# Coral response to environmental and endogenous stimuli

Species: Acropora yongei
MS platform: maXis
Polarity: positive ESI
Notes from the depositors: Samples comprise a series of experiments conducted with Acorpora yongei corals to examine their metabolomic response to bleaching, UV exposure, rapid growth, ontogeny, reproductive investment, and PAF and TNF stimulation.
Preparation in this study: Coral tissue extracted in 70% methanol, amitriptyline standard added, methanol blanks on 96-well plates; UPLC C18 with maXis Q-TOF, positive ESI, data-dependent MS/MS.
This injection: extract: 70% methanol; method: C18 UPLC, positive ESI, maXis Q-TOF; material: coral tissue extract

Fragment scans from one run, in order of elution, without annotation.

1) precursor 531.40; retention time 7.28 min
|| Peak m/z || Relative intensity ||
|| 221.11 || 9.6 ||
|| 222.99 || 9.6 ||
|| 251.12 || 9.5 ||
|| 273.10 || 7.9 ||
|| 348.48 || 9.0 ||
|| 432.79 || 8.7 ||
|| 438.83 || 9.8 ||
|| 499.30 || 9.5 ||
|| 503.81 || 7.9 ||
|| 531.39 || 100.0 ||

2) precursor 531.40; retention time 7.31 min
|| Peak m/z || Relative intensity ||
|| 199.13 || 11.6 ||
|| 209.12 || 10.5 ||
|| 326.85 || 12.5 ||
|| 345.10 || 14.8 ||
|| 353.21 || 10.9 ||
|| 363.27 || 11.6 ||
|| 449.51 || 17.5 ||
|| 473.27 || 10.7 ||
|| 498.41 || 11.6 ||
|| 531.39 || 100.0 ||

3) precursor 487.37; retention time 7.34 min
|| Peak m/z || Relative intensity ||
|| 120.97 || 9.9 ||
|| 177.00 || 11.0 ||
|| 263.13 || 9.9 ||
|| 398.53 || 13.2 ||
|| 403.28 || 12.3 ||
|| 450.38 || 11.9 ||
|| 458.55 || 11.2 ||
|| 467.26 || 10.3 ||
|| 485.35 || 10.1 ||
|| 487.36 || 100.0 ||

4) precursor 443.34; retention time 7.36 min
|| Peak m/z || Relative intensity ||
|| 104.37 || 8.1 ||
|| 147.08 || 7.5 ||
|| 147.12 || 7.4 ||
|| 165.02 || 8.0 ||
|| 272.13 || 7.6 ||
|| 311.30 || 11.8 ||
|| 359.08 || 8.3 ||
|| 380.83 || 7.4 ||
|| 424.26 || 9.2 ||
|| 443.34 || 100.0 ||

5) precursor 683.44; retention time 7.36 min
|| Peak m/z || Relative intensity ||
|| 135.00 || 17.7 ||
|| 184.08 || 20.1 ||
|| 353.21 || 100.0 ||
|| 354.22 || 16.8 ||
|| 355.26 || 18.9 ||
|| 548.76 || 17.7 ||
|| 559.29 || 14.1 ||
|| 613.11 || 14.1 ||
|| 672.83 || 15.3 ||
|| 683.49 || 15.9 ||

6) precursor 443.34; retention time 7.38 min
|| Peak m/z || Relative intensity ||
|| 235.14 || 12.3 ||
|| 253.12 || 11.5 ||
|| 310.91 || 17.2 ||
|| 326.14 || 14.3 ||
|| 342.87 || 12.1 ||
|| 343.17 || 12.1 ||
|| 383.16 || 13.0 ||
|| 405.26 || 11.7 ||
|| 443.34 || 100.0 ||
|| 443.40 || 12.3 ||

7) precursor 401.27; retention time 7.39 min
|| Peak m/z || Relative intensity ||
|| 139.00 || 21.1 ||
|| 144.98 || 22.4 ||
|| 162.95 || 20.8 ||
|| 183.94 || 23.1 ||
|| 212.92 || 21.1 ||
|| 240.87 || 20.1 ||
|| 283.26 || 21.4 ||
|| 293.22 || 27.9 ||
|| 341.23 || 20.8 ||
|| 399.31 || 100.0 ||

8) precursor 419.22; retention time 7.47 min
|| Peak m/z || Relative intensity ||
|| 189.16 || 16.5 ||
|| 198.03 || 18.1 ||
|| 261.07 || 17.6 ||
|| 289.07 || 20.7 ||
|| 298.10 || 18.1 ||
|| 309.13 || 36.2 ||
|| 359.42 || 17.3 ||
|| 399.16 || 18.1 ||
|| 401.20 || 100.0 ||
|| 402.20 || 27.9 ||

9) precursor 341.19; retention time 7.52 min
|| Peak m/z || Relative intensity ||
|| 111.99 || 14.6 ||
|| 179.08 || 15.5 ||
|| 183.04 || 33.5 ||
|| 199.05 || 16.5 ||
|| 203.06 || 16.7 ||
|| 223.06 || 18.9 ||
|| 231.06 || 15.1 ||
|| 257.99 || 15.1 ||
|| 339.17 || 18.7 ||
|| 341.18 || 100.0 ||

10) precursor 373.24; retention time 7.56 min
|| Peak m/z || Relative intensity ||
|| 93.07 || 13.7 ||
|| 111.08 || 13.2 ||
|| 114.14 || 16.3 ||
|| 131.09 || 13.7 ||
|| 178.16 || 14.5 ||
|| 200.94 || 14.7 ||
|| 245.12 || 100.0 ||
|| 246.12 || 28.2 ||
|| 315.92 || 13.7 ||
|| 332.27 || 18.4 ||

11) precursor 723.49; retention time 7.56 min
|| Peak m/z || Relative intensity ||
|| 164.08 || 8.1 ||
|| 215.14 || 8.9 ||
|| 217.12 || 12.0 ||
|| 219.10 || 8.2 ||
|| 233.11 || 8.9 ||
|| 245.11 || 100.0 ||
|| 246.12 || 6.5 ||
|| 355.23 || 13.6 ||
|| 373.24 || 66.0 ||
|| 374.24 || 11.7 ||

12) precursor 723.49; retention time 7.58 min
|| Peak m/z || Relative intensity ||
|| 164.08 || 65.3 ||
|| 181.08 || 11.6 ||
|| 193.09 || 18.7 ||
|| 215.14 || 33.1 ||
|| 245.12 || 56.3 ||
|| 259.13 || 11.6 ||
|| 355.22 || 33.8 ||
|| 356.23 || 20.5 ||
|| 373.24 || 100.0 ||
|| 374.24 || 34.6 ||

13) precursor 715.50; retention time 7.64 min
|| Peak m/z || Relative intensity ||
|| 131.74 || 2.4 ||
|| 355.23 || 100.0 ||
|| 356.23 || 25.2 ||
|| 357.23 || 8.0 ||
|| 379.23 || 2.5 ||
|| 383.26 || 29.5 ||
|| 384.26 || 4.0 ||
|| 385.27 || 2.9 ||
|| 386.26 || 2.1 ||
|| 602.74 || 2.6 ||

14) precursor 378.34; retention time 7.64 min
|| Peak m/z || Relative intensity ||
|| 117.07 || 15.1 ||
|| 123.08 || 13.8 ||
|| 146.11 || 17.9 ||
|| 179.14 || 100.0 ||
|| 180.14 || 13.8 ||
|| 184.08 || 14.0 ||
|| 222.93 || 14.6 ||
|| 226.96 || 15.6 ||
|| 244.13 || 15.6 ||
|| 297.96 || 13.8 ||

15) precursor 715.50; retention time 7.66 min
|| Peak m/z || Relative intensity ||
|| 292.91 || 6.0 ||
|| 354.21 || 7.2 ||
|| 355.22 || 100.0 ||
|| 356.23 || 35.2 ||
|| 357.23 || 10.1 ||
|| 383.15 || 5.9 ||
|| 383.26 || 20.6 ||
|| 383.73 || 6.0 ||
|| 384.27 || 6.8 ||
|| 466.88 || 6.4 ||

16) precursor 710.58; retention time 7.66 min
|| Peak m/z || Relative intensity ||
|| 221.17 || 8.7 ||
|| 355.22 || 100.0 ||
|| 356.23 || 46.2 ||
|| 378.34 || 54.9 ||
|| 379.23 || 19.2 ||
|| 379.33 || 15.7 ||
|| 380.23 || 8.6 ||
|| 476.26 || 8.7 ||
|| 541.47 || 6.8 ||
|| 566.81 || 6.6 ||

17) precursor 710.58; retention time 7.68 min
|| Peak m/z || Relative intensity ||
|| 233.16 || 11.3 ||
|| 321.05 || 8.2 ||
|| 355.23 || 100.0 ||
|| 356.23 || 38.2 ||
|| 357.23 || 9.8 ||
|| 378.34 || 60.3 ||
|| 379.22 || 9.8 ||
|| 379.34 || 25.8 ||
|| 380.33 || 10.4 ||
|| 570.73 || 8.4 ||

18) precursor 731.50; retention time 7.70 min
|| Peak m/z || Relative intensity ||
|| 261.15 || 4.5 ||
|| 262.93 || 5.3 ||
|| 273.15 || 12.8 ||
|| 353.93 || 6.7 ||
|| 355.22 || 100.0 ||
|| 356.23 || 27.0 ||
|| 357.25 || 9.4 ||
|| 376.94 || 4.4 ||
|| 398.20 || 6.0 ||
|| 399.25 || 6.4 ||

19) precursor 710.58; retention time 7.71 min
|| Peak m/z || Relative intensity ||
|| 129.09 || 18.9 ||
|| 158.96 || 20.2 ||
|| 184.07 || 18.2 ||
|| 355.23 || 100.0 ||
|| 356.23 || 17.8 ||
|| 358.23 || 19.9 ||
|| 378.33 || 41.4 ||
|| 379.33 || 22.9 ||
|| 381.25 || 22.6 ||
|| 438.86 || 18.5 ||

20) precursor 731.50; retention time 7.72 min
|| Peak m/z || Relative intensity ||
|| 213.12 || 13.9 ||
|| 226.96 || 12.9 ||
|| 273.15 || 35.1 ||
|| 296.21 || 12.0 ||
|| 349.48 || 14.1 ||
|| 355.22 || 100.0 ||
|| 356.23 || 27.8 ||
|| 399.25 || 19.5 ||
|| 400.21 || 12.7 ||
|| 401.23 || 13.9 ||

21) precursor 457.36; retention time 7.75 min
|| Peak m/z || Relative intensity ||
|| 228.72 || 9.8 ||
|| 235.15 || 8.8 ||
|| 309.13 || 9.9 ||
|| 313.20 || 9.3 ||
|| 392.20 || 9.3 ||
|| 408.91 || 8.4 ||
|| 417.24 || 9.3 ||
|| 434.21 || 9.4 ||
|| 435.20 || 9.4 ||
|| 457.35 || 100.0 ||

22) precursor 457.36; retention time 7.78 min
|| Peak m/z || Relative intensity ||
|| 265.10 || 17.3 ||
|| 314.21 || 17.3 ||
|| 331.20 || 21.8 ||
|| 368.86 || 20.8 ||
|| 376.92 || 18.3 ||
|| 397.33 || 22.1 ||
|| 402.89 || 19.4 ||
|| 405.27 || 19.0 ||
|| 453.24 || 17.3 ||
|| 457.35 || 100.0 ||

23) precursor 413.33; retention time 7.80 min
|| Peak m/z || Relative intensity ||
|| 104.11 || 13.4 ||
|| 123.04 || 14.6 ||
|| 173.09 || 17.5 ||
|| 210.92 || 15.3 ||
|| 252.91 || 14.1 ||
|| 290.92 || 12.9 ||
|| 313.21 || 16.5 ||
|| 385.14 || 14.6 ||
|| 395.41 || 15.1 ||
|| 413.33 || 100.0 ||

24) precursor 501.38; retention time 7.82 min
|| Peak m/z || Relative intensity ||
|| 300.84 || 18.5 ||
|| 301.89 || 14.6 ||
|| 322.87 || 19.6 ||
|| 386.84 || 19.0 ||
|| 397.20 || 14.3 ||
|| 399.95 || 17.4 ||
|| 422.81 || 13.4 ||
|| 427.83 || 14.3 ||
|| 501.38 || 100.0 ||
|| 501.75 || 16.5 ||

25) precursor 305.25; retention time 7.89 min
|| Peak m/z || Relative intensity ||
|| 91.05 || 46.2 ||
|| 105.07 || 33.5 ||
|| 107.09 || 73.1 ||
|| 119.09 || 42.5 ||
|| 121.10 || 100.0 ||
|| 131.08 || 65.0 ||
|| 133.10 || 57.5 ||
|| 147.12 || 33.5 ||
|| 149.10 || 31.8 ||
|| 157.10 || 35.5 ||

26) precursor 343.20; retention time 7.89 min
|| Peak m/z || Relative intensity ||
|| 97.97 || 16.2 ||
|| 107.10 || 18.2 ||
|| 121.10 || 17.2 ||
|| 131.02 || 17.7 ||
|| 189.04 || 22.7 ||
|| 202.05 || 15.7 ||
|| 211.06 || 30.6 ||
|| 268.10 || 18.7 ||
|| 325.19 || 23.0 ||
|| 343.20 || 100.0 ||

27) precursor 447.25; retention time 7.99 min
|| Peak m/z || Relative intensity ||
|| 194.01 || 16.7 ||
|| 217.10 || 19.9 ||
|| 266.90 || 17.6 ||
|| 289.11 || 16.3 ||
|| 370.22 || 18.3 ||
|| 381.19 || 20.5 ||
|| 429.22 || 100.0 ||
|| 430.24 || 47.4 ||
|| 431.26 || 17.6 ||
|| 445.27 || 17.0 ||

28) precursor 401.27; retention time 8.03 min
|| Peak m/z || Relative intensity ||
|| 107.05 || 15.7 ||
|| 141.80 || 20.3 ||
|| 182.20 || 15.7 ||
|| 239.10 || 18.6 ||
|| 273.15 || 100.0 ||
|| 274.15 || 22.8 ||
|| 283.27 || 15.7 ||
|| 385.27 || 25.7 ||
|| 399.34 || 15.7 ||
|| 401.31 || 14.5 ||

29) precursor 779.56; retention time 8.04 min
|| Peak m/z || Relative intensity ||
|| 192.11 || 11.4 ||
|| 215.14 || 4.9 ||
|| 273.15 || 53.5 ||
|| 274.15 || 6.9 ||
|| 383.25 || 8.8 ||
|| 385.27 || 19.7 ||
|| 401.27 || 27.0 ||
|| 402.27 || 10.0 ||
|| 403.28 || 100.0 ||
|| 404.29 || 19.4 ||

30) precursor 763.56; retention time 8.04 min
|| Peak m/z || Relative intensity ||
|| 381.24 || 17.8 ||
|| 383.26 || 54.5 ||
|| 384.27 || 20.7 ||
|| 385.27 || 100.0 ||
|| 387.28 || 16.5 ||
|| 401.27 || 27.1 ||
|| 402.27 || 16.7 ||
|| 403.28 || 57.7 ||
|| 404.29 || 19.4 ||
|| 423.24 || 15.7 ||
